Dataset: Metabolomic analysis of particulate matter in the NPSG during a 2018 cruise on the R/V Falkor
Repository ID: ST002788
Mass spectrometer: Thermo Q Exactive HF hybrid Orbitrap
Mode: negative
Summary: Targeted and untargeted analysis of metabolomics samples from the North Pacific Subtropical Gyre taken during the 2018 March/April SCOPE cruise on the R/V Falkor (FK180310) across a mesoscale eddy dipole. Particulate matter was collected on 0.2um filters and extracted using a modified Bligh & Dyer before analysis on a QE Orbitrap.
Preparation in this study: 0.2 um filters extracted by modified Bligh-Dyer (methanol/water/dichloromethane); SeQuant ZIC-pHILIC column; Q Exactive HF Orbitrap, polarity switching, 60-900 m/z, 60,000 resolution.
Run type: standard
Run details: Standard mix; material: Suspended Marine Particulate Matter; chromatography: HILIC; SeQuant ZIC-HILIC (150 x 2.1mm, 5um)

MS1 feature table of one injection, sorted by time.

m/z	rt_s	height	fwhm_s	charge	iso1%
171.067	502	5.8e5	4	-	-
157.051	502	5.2e5	4	-	-
121.051	502	4.8e5	4	-	-
159.066	502	4.3e5	4	-	-
186.078	502	4.2e5	4	-	-
147.067	502	3.7e5	6	-	-
201.077	502	2.1e5	12	-	-
149.046	502	1.9e5	8	-	-
185.082	502	1.8e5	31	-	-
99.044	503	1.2e5	43	-	-
157.997	504	1.8e5	79	-	-
258.782	504	1.3e5	28	-	-
114.973	504	7.0e4	8	-	-
302.683	505	3.0e5	37	-	-
243.124	505	1.2e5	33	-	-
171.138	505	1.2e5	14	-	-
205.071	505	5.5e5	43	-	-
60.974	505	1.7e5	45	-	-
102.055	505	8.4e4	9	-	-
81.045	506	5.7e5	8	-	-
68.013	506	5.4e5	14	-	-
82.029	506	5.4e5	6	-	-
122.035	506	4.9e5	5	-	-
65.997	506	4.7e5	5	-	-
219.175	506	4.3e5	536	-	-
86.024	506	4.0e5	16	-	-
134.960	506	3.9e5	16	-	-
175.062	506	3.5e5	6	-	-
111.055	506	3.3e5	5	-	-
124.051	506	3.2e5	10	-	-
93.008	506	3.0e5	10	-	-
95.024	506	2.7e5	10	-	-
108.019	506	2.6e5	5	-	-
137.035	506	2.0e5	7	-	-
99.019	506	1.9e5	5	-	-
111.019	506	1.8e5	8	-	-
121.040	506	1.8e5	14	-	-
97.040	506	1.7e5	15	-	-
96.056	506	1.3e5	8	-	-
116.024	506	1.1e5	8	-	-
89.023	506	1.1e5	16	-	-
201.113	507	1.5e5	29	-	-
94.913	507	1.5e5	16	-	-
152.970	507	1.1e5	35	-	-
148.051	508	4.9e5	7	-	-
136.051	508	4.7e5	11	-	-
82.040	508	4.7e5	8	-	-
138.066	508	2.1e5	8	-	-
173.082	508	2.0e5	18	-	-
60.957	508	2.0e5	8	-	-
160.051	508	2.0e5	8	-	-
100.039	508	9.2e4	18	-	-
189.077	509	2.6e5	6	-	-
96.911	509	1.5e5	11	-	-
61.010	510	1.5e5	17	-	-
61.027	511	2.6e5	13	-	-
193.973	511	1.5e5	46	-	-
157.015	511	1.2e5	44	-	-
560.876	511	1.1e5	12	-	-
294.118	511	1.0e5	6	-	-
198.956	511	9.5e4	12	-	-
60.869	512	5.8e5	7	-	-
227.333	512	1.7e5	30	-	-
191.975	513	4.2e5	33	-	-
134.986	514	7.7e4	7	-	-
263.114	514	1.2e5	34	-	-
150.959	514	1.2e5	7	-	-
140.965	515	3.0e5	22	-	-
289.129	515	1.2e5	37	-	-
157.000	516	1.6e5	45	-	-
84.008	516	1.2e5	46	-	-
61.115	518	6.4e5	12	-	-
60.870	518	6.2e5	11	-	-
61.001	518	5.8e5	13	-	-
155.001	518	2.2e5	40	-	-
227.336	518	1.5e5	8	-	-
203.092	518	1.3e5	20	-	-
155.999	519	5.3e5	90	-	-
61.027	519	2.4e5	14	-	-
254.882	519	1.6e5	51	-	-
105.045	520	6.1e5	5	-	-
171.067	520	5.5e5	7	-	-
131.035	520	5.2e5	8	-	-
133.051	520	5.2e5	6	-	-
118.040	520	5.0e5	7	-	-
136.051	520	4.3e5	9	-	-
157.051	520	3.7e5	7	-	-
122.035	520	3.2e5	11	-	-
162.066	520	2.9e5	5	-	-
144.056	520	2.9e5	6	-	-
198.078	520	2.5e5	5	-	-
147.067	520	2.4e5	11	-	-
146.071	520	2.1e5	11	-	-
133.040	520	1.6e5	6	-	-
149.046	520	1.6e5	6	-	-
172.062	520	1.6e5	6	-	-
108.019	520	1.5e5	14	-	-
137.035	520	1.2e5	5	-	-
60.016	520	8.9e4	6	-	-
130.040	521	5.6e5	6	-	-
121.051	521	4.9e5	8	-	-
148.051	521	4.1e5	6	-	-
159.066	521	3.6e5	5	-	-
134.035	521	3.2e5	9	-	-
68.013	521	2.8e5	14	-	-
90.009	521	2.2e5	5	-	-
93.008	521	1.9e5	7	-	-
121.040	521	1.6e5	6	-	-
231.087	521	1.5e5	20	-	-
161.046	521	1.4e5	6	-	-
253.093	522	3.6e5	14	-	-
252.884	522	1.5e5	40	-	-
105.959	522	1.4e5	40	-	-
103.039	522	6.9e4	10	-	-
346.872	523	4.8e5	10	-	-
192.972	523	4.0e5	65	-	-
206.952	523	1.8e5	50	-	-
213.149	523	9.9e4	10	-	-
148.961	523	4.1e5	78	-	-
348.870	523	3.7e5	10	-	-
125.899	523	2.7e5	11	-	-
201.113	523	1.1e5	9	-	-
258.733	523	1.1e5	11	-	-
134.960	524	4.1e5	23	-	-
74.024	524	1.5e5	9	-	-
60.979	524	1.4e5	24	-	-
158.007	524	1.0e5	5	-	-
123.901	525	5.6e5	10	-	-
260.731	525	1.6e5	9	-	-
157.015	525	1.3e5	8	-	-
97.040	525	1.2e5	13	-	-
171.138	525	1.0e5	10	-	-
215.074	525	7.6e4	7	-	-
259.731	526	2.1e5	12	-	-
76.997	526	8.7e4	11	-	-
127.896	527	8.5e4	6	-	-
257.734	528	2.5e5	13	-	-
135.982	528	1.9e5	50	-	-
255.736	528	1.6e5	11	-	-
128.034	528	1.3e5	40	-	-
90.009	529	2.1e5	7	-	-
227.088	529	2.0e5	14	-	-
136.978	529	1.4e5	54	-	-
133.040	529	1.0e5	6	-	-
136.957	529	9.4e4	11	-	-
185.082	529	9.1e4	7	-	-
61.002	530	3.1e5	17	-	-
180.812	530	2.5e5	14	-	-
315.084	530	2.3e5	16	-	-
220.046	530	2.0e5	16	-	-
214.783	530	1.0e5	13	-	-
213.073	530	9.9e4	39	-	-
217.779	530	7.4e4	12	-	-
178.815	531	5.6e5	17	-	-
176.817	532	3.8e5	14	-	-
61.027	532	2.4e5	28	-	-
216.780	532	1.3e5	10	-	-
213.149	532	9.3e4	13	-	-
213.784	532	2.7e5	13	-	-
215.781	532	2.0e5	13	-	-
211.786	532	1.5e5	16	-	-
61.009	532	1.4e5	31	-	-
60.967	533	5.5e5	9	-	-
61.017	533	3.8e5	10	-	-
149.994	533	9.7e4	23	-	-
144.056	533	9.1e4	9	-	-
100.039	533	7.5e4	22	-	-
89.023	533	7.1e4	9	-	-
243.124	533	6.8e4	7	-	-
197.807	534	1.4e5	25	-	-
201.113	534	7.0e4	7	-	-
167.836	535	5.9e5	23	-	-
65.997	535	2.1e5	9	-	-
227.334	535	1.5e5	16	-	-
134.894	535	1.5e5	22	-	-
125.035	535	1.3e5	8	-	-
137.035	535	9.5e4	14	-	-
135.970	535	8.7e4	31	-	-
82.040	536	2.2e5	17	-	-
95.024	536	1.5e5	9	-	-
110.035	536	1.5e5	14	-	-
96.008	536	9.8e4	13	-	-
65.013	538	2.8e5	17	-	-
111.055	538	1.7e5	11	-	-
60.869	539	4.9e5	9	-	-
61.036	539	1.7e5	31	-	-
60.974	540	1.1e5	16	-	-
209.941	540	1.0e5	31	-	-
152.926	540	9.0e4	32	-	-
121.028	541	1.5e5	13	-	-
97.065	541	6.5e4	13	-	-
208.941	541	2.3e5	33	-	-
129.892	541	1.3e5	4	-	-
117.054	541	8.4e4	6	-	-
173.828	542	1.1e5	19	-	-
114.018	542	8.4e4	24	-	-
136.862	543	4.8e5	63	-	-
146.035	544	1.1e5	18	-	-
171.831	545	4.0e5	24	-	-
61.010	545	1.4e5	8	-	-
162.066	545	1.1e5	16	-	-
108.019	545	8.8e4	9	-	-
165.018	545	5.8e4	17	-	-
210.938	546	1.6e5	34	-	-
144.056	546	1.1e5	12	-	-
74.024	546	8.2e4	16	-	-
199.805	546	6.2e4	17	-	-
137.940	547	7.0e4	12	-	-
146.071	548	9.4e4	10	-	-
144.102	550	1.1e5	12	-	-
213.149	550	9.0e4	12	-	-
219.087	550	7.7e4	7	-	-
259.119	550	7.5e4	24	-	-
170.832	550	1.9e5	23	-	-
160.051	550	8.1e4	8	-	-
203.092	550	6.6e4	17	-	-
187.097	551	1.3e5	24	-	-
168.924	551	1.2e5	9	-	-
145.051	552	5.3e5	7	-	-
134.035	552	2.9e5	6	-	-
163.062	552	2.9e5	6	-	-
122.035	552	1.9e5	7	-	-
154.944	552	1.3e5	15	-	-
187.062	552	1.2e5	5	-	-
149.046	552	1.2e5	20	-	-
121.040	552	8.4e4	9	-	-
128.034	552	6.8e4	20	-	-
133.051	553	1.9e5	4	-	-
90.009	553	1.5e5	4	-	-
176.836	553	1.1e5	17	-	-
99.019	553	6.2e4	17	-	-
172.841	554	1.3e5	19	-	-
74.961	554	9.8e4	20	-	-
150.055	554	5.3e4	9	-	-
84.008	555	9.5e4	42	-	-
96.008	555	5.7e4	9	-	-
174.838	556	1.8e5	17	-	-
834.136	557	1.3e5	19	-	-
170.936	557	5.9e4	10	-	-
346.872	558	6.4e4	7	-	-
60.870	559	2.8e5	13	-	-
219.087	560	8.6e4	6	-	-
107.035	560	6.2e5	4	-	-
145.051	560	3.5e5	5	-	-
227.333	560	1.4e5	56	-	-
230.901	560	1.2e5	41	-	-
186.891	560	1.2e5	38	-	-
246.057	560	1.2e5	44	-	-
227.908	560	1.1e5	31	-	-
189.077	560	1.1e5	13	-	-
140.045	560	7.0e4	9	-	-
248.868	560	6.6e4	8	-	-
146.071	560	6.5e4	6	-	-
228.904	561	2.3e5	47	-	-
416.564	561	1.5e5	26	-	-
246.870	561	1.3e5	9	-	-
110.933	561	9.9e4	21	-	-
289.129	561	5.7e4	4	-	-
237.124	561	5.7e4	8	-	-
226.907	562	2.5e5	48	-	-
60.967	562	1.8e5	10	-	-
115.920	562	1.1e5	21	-	-
253.093	562	1.0e5	11	-	-
61.008	562	7.4e4	7	-	-
60.983	563	5.0e5	15	-	-
137.939	563	7.8e4	15	-	-
123.055	563	5.3e4	7	-	-
135.970	563	3.9e4	7	-	-
289.070	564	2.2e5	14	-	-
65.997	564	1.0e5	15	-	-
330.919	564	9.1e4	31	-	-
156.911	564	7.5e4	20	-	-
173.828	564	6.2e4	8	-	-
96.921	566	9.3e4	41	-	-
150.066	566	8.2e4	14	-	-
291.067	566	7.7e4	14	-	-
234.867	566	5.0e4	11	-	-
316.738	567	1.6e5	16	-	-
209.843	567	1.6e5	23	-	-
212.906	567	1.0e5	18	-	-
231.804	567	7.6e4	15	-	-
188.903	567	6.8e4	15	-	-
149.994	567	4.7e4	6	-	-
60.983	568	4.6e5	11	-	-
244.874	568	7.1e4	26	-	-
190.900	568	4.3e4	5	-	-
223.815	569	4.6e5	20	-	-
147.067	569	1.6e5	6	-	-
159.905	569	1.0e5	23	-	-
128.864	569	4.8e4	11	-	-
320.732	570	6.4e5	15	1	35
72.942	570	2.2e5	13	-	-
95.957	570	2.0e5	50	-	-
822.136	570	1.3e5	11	-	-
116.917	570	1.2e5	29	-	-
213.149	570	6.8e4	11	-	-
232.800	570	6.4e4	10	-	-
844.104	570	6.1e4	9	-	-
155.910	571	5.3e5	26	-	-
157.907	571	4.0e5	26	-	-
208.934	571	3.1e5	7	-	-
144.869	571	2.9e5	16	-	-
172.910	571	2.6e5	33	-	-
70.945	571	2.4e5	16	-	-
184.893	571	1.7e5	31	-	-
210.931	571	1.4e5	8	-	-
213.862	571	1.1e5	22	-	-
191.877	571	9.2e4	25	-	-
258.921	571	7.3e4	12	-	-
212.837	571	7.3e4	13	-	-
90.009	571	7.2e4	12	-	-
172.957	571	7.0e4	7	-	-
248.868	571	5.2e4	6	-	-
94.924	571	5.3e5	36	-	-
214.859	571	4.5e5	27	-	-
284.768	571	1.3e5	14	-	-
282.771	571	1.0e5	20	-	-
257.962	571	1.0e5	9	-	-
252.942	571	7.2e4	9	-	-
280.774	571	6.7e4	11	-	-
313.909	571	6.3e4	13	-	-
202.860	571	4.9e4	10	-	-
605.541	571	4.7e4	8	-	-
318.735	572	4.8e5	16	-	-
126.903	572	4.7e5	30	-	-
212.862	572	3.8e5	25	-	-
146.866	572	2.7e5	16	-	-
61.002	572	2.1e5	6	-	-
441.061	572	9.6e4	9	-	-
148.863	572	9.5e4	16	-	-
140.975	572	5.2e4	5	-	-
190.876	573	4.8e5	25	-	-
322.729	573	4.6e5	14	1	32
419.091	573	3.4e5	14	-	-
164.038	573	3.3e5	13	-	-
216.856	573	2.7e5	24	1	22
169.917	573	2.4e5	36	-	-
319.736	573	2.1e5	15	-	-
136.880	573	1.8e5	21	-	-
198.954	573	1.7e5	17	-	-
215.860	573	1.3e5	23	-	-
385.110	573	7.0e4	8	-	-
74.939	573	6.1e4	5	-	-
259.118	573	5.9e4	6	-	-
130.916	573	4.2e4	10	-	-
210.840	574	2.3e5	25	-	-
187.883	574	2.1e5	24	-	-
117.018	574	1.3e5	39	-	-
314.906	574	9.6e4	13	-	-
207.846	575	2.7e5	23	-	-
189.880	575	2.2e5	25	-	-
312.909	575	1.9e5	22	-	-
154.017	575	1.5e5	22	-	-
192.874	575	1.3e5	15	-	-
326.724	575	7.6e4	12	-	-
259.959	575	7.0e4	9	-	-
477.037	575	6.7e4	9	-	-
170.936	575	5.8e4	16	-	-
171.914	576	2.0e5	34	-	-
214.048	576	1.4e5	11	-	-
229.905	576	9.8e4	43	-	-
112.984	576	6.6e4	26	-	-
97.972	576	5.4e4	14	-	-
384.118	577	2.1e5	12	-	-
128.034	577	5.7e4	6	-	-
130.040	578	4.2e5	6	-	-
131.035	578	4.1e5	8	-	-
92.024	578	3.7e5	7	-	-
171.067	578	3.3e5	8	-	-
118.040	578	3.3e5	5	-	-
134.035	578	3.1e5	8	-	-
133.051	578	2.9e5	6	-	-
120.056	578	2.9e5	7	-	-
136.051	578	2.8e5	8	-	-
122.035	578	2.8e5	7	-	-
157.051	578	2.7e5	9	-	-
163.062	578	2.4e5	13	-	-
147.067	578	2.0e5	5	-	-
124.051	578	1.9e5	3	-	-
66.009	578	1.6e5	5	-	-
198.078	578	1.6e5	9	-	-
65.997	578	1.5e5	14	-	-
107.024	578	1.5e5	17	-	-
90.008	578	1.4e5	6	-	-
125.035	578	1.4e5	9	-	-
162.066	578	1.3e5	12	-	-
161.046	578	1.3e5	5	-	-
116.024	578	1.3e5	5	-	-
225.089	578	1.3e5	7	-	-
95.024	578	1.2e5	14	-	-
108.019	578	1.2e5	13	-	-
119.024	578	1.1e5	8	-	-
89.013	578	9.4e4	5	-	-
96.055	578	8.8e4	7	-	-
232.869	578	7.5e4	18	-	-
137.035	578	7.4e4	7	-	-
167.020	578	7.4e4	10	-	-
97.065	578	6.1e4	11	-	-
93.960	579	4.6e5	47	-	-
121.040	579	1.2e5	8	-	-
